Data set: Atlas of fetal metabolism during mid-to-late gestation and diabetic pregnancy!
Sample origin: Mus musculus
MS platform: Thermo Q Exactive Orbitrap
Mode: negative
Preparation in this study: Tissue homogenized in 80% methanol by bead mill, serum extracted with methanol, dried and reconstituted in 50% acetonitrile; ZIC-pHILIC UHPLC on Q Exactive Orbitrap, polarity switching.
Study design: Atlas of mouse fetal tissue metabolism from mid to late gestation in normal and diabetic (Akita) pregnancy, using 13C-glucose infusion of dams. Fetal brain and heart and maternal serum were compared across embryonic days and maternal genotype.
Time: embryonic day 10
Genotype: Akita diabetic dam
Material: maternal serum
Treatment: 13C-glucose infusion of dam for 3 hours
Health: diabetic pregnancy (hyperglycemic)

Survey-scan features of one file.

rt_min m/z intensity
17.23 236.8953 1.5e5
17.23 198.8270 1.3e5
17.23 198.9310 1.2e5
17.23 203.9111 8.5e4
17.23 259.8777 7.5e4
17.29 194.9478 9.7e4
17.29 121.9652 5.7e4
17.34 116.9742 2.6e5
17.34 116.9749 6.4e4
17.34 116.9483 6.0e4
17.34 124.9641 5.7e4
17.40 85.0103 3.9e4
17.40 780.6025 1.9e4
17.46 718.6023 2.4e4
17.46 184.9509 2.4e4
17.51 664.6731 2.2e4
17.51 125.0228 1.3e4
17.51 522.7260 1.3e4
17.57 602.6731 2.9e4
17.57 702.6292 1.9e4
17.64 182.9380 6.7e4
17.64 466.7594 3.4e4
17.64 504.7804 3.0e4
17.64 566.7158 1.7e4
17.64 406.8216 1.5e4
17.64 161.9431 1.5e4
17.64 604.7356 1.2e4
17.70 382.8165 1.2e5
17.70 404.8240 6.5e4
17.70 298.8754 4.0e4
17.70 548.7432 3.4e4
17.70 384.8141 2.8e4
17.70 504.7541 2.4e4
17.70 570.7250 2.3e4
17.70 450.7849 2.1e4
17.70 380.8207 2.1e4
17.70 324.8547 2.0e4
17.70 360.8348 1.8e4
17.70 496.7560 1.7e4
17.70 420.8130 1.6e4
17.70 269.8790 1.4e4
17.70 476.7670 1.4e4
17.70 404.8388 1.3e4
17.70 502.7597 1.3e4
17.70 266.8917 1.2e4
17.70 100.9573 1.1e4
17.76 326.8501 2.2e5
17.76 304.8683 1.0e5
17.76 448.7878 9.8e4
17.76 328.8478 3.4e4
17.76 388.8502 2.9e4
17.76 488.7803 2.4e4
17.76 532.7696 2.1e4
17.76 256.8626 2.1e4
17.76 472.8066 1.8e4
17.76 486.7839 1.7e4
17.76 368.8400 1.6e4
17.76 488.8063 1.4e4
17.76 498.7489 1.3e4
17.76 354.8293 1.2e4
17.82 366.8424 1.1e5
17.82 432.8140 6.9e4
17.82 282.9019 4.8e4
17.82 364.8468 2.4e4
17.82 480.7822 2.0e4
17.82 554.7512 1.8e4
17.82 464.8080 1.7e4
17.82 308.8811 1.6e4
17.82 192.9144 1.3e4
17.82 344.8611 1.2e4
17.82 374.8191 1.2e4
17.82 100.9730 1.2e4
17.88 216.9298 6.4e4
17.88 101.9792 1.9e4
17.88 182.9792 1.9e4
17.88 306.8662 1.6e4
17.88 409.9291 1.3e4
17.88 508.7627 1.3e4
17.88 516.7946 1.1e4
17.94 250.9176 2.9e4
17.94 410.8320 2.2e4
17.94 296.8551 1.6e4
17.94 398.8347 1.4e4
17.94 332.8650 1.4e4
18.00 310.8763 1.6e5
18.00 350.8686 7.4e4
18.00 288.8946 5.7e4
18.00 210.9248 5.4e4
18.00 348.8705 1.9e4
18.00 514.7688 1.7e4
18.00 386.8247 1.5e4
18.06 194.9044 4.9e4
18.06 94.9687 2.0e4
18.06 408.8062 1.6e4
18.06 182.9980 1.6e4
18.06 382.8611 1.6e4
18.06 94.9819 1.5e4
18.06 312.8737 1.4e4
18.06 306.0018 1.4e4
18.12 244.9046 3.1e5
